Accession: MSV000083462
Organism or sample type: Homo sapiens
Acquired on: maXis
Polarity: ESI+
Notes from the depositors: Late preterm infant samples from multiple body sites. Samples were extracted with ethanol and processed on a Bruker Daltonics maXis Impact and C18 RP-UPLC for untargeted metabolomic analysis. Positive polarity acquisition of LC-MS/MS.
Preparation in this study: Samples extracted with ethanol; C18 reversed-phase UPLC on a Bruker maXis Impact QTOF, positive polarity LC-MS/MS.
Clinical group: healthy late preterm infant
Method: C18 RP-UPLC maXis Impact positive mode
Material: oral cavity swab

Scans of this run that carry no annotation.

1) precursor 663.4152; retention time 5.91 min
peak_mz      abundance
247.086      16
269.106      9
273.101      8
285.100      8
287.116      11
335.218      24
337.105      8
349.201      6
351.188      25
351.213      31
352.190      5
353.200      37
354.202      5
367.178      9
369.194      100
370.198      21
371.209      60
372.215      11
387.206      29
388.207      6
389.220      10
663.414      19

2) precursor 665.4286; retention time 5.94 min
peak_mz      abundance
229.075      8
247.086      21
269.106      6
273.102      7
285.101      8
287.116      11
335.221      15
337.104      5
351.185      38
352.192      6
353.199      19
357.200      5
367.179      12
369.196      100
370.198      22
371.211      43
372.212      7
387.206      28
388.205      5
389.219      11
663.414      20
665.430      11

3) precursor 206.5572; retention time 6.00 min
peak_mz      abundance
56.968       5
77.038       10
95.049       17
105.034      100
106.044      5
117.002      7
149.060      3
150.985      10
160.992      13
165.996      4
168.994      4
179.002      28
180.006      5
197.012      63

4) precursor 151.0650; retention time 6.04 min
peak_mz      abundance
77.039       27
78.043       3
95.049       35
96.053       4
105.035      100
106.038      16
149.060      16

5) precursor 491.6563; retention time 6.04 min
peak_mz      abundance
105.034      41
106.037      3
149.060      65
150.064      6
179.002      4
184.073      2
197.012      7
215.023      11
267.054      6
273.078      3
285.065      10
334.097      100
335.100      12
336.095      2
345.064      4
371.081      14
372.085      3
389.091      10
475.107      29
476.111      9

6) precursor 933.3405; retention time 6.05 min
peak_mz      abundance
469.048      8
619.225      100
620.228      34
621.227      11
622.227      3
637.235      11
638.239      4

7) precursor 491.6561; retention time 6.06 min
peak_mz      abundance
105.034      49
106.037      4
149.060      73
150.063      7
160.992      2
179.002      5
197.012      9
215.023      13
267.054      8
273.077      3
285.064      11
334.097      100
335.100      12
336.094      2
345.064      4
371.080      15
372.085      3
389.091      11
390.095      2
475.107      33
476.110      9
477.113      2

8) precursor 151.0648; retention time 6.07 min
peak_mz      abundance
77.039       26
78.043       2
95.049       36
96.053       4
105.035      100
106.038      16
149.060      17

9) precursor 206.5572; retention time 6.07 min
peak_mz      abundance
77.040       20
95.048       23
105.034      100
106.037      10
150.985      22
160.991      19
168.996      10
178.965      4
179.003      41
180.006      10
184.002      4
197.013      73
198.017      5

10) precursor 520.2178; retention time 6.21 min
peak_mz      abundance
86.097       2
105.034      2
125.000      3
149.060      22
184.073      100
185.076      6
517.388      2

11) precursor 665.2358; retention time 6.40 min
peak_mz      abundance
247.085      2
329.202      2
335.220      3
337.105      74
337.237      3
338.108      15
339.109      2
351.120      100
352.124      19
353.128      3
353.205      3
369.192      4
371.210      8
389.224      3
663.434      5

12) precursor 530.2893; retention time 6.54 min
peak_mz      abundance
103.040      31
109.101      13
119.085      13
133.101      23
149.059      34
233.081      14
261.111      14
319.218      14
387.291      42
388.291      13
389.273      21
413.272      25
415.283      100
416.287      26
457.294      17
471.306      15
473.325      32
474.336      14
499.346      13
527.248      14
527.331      27
528.328      18
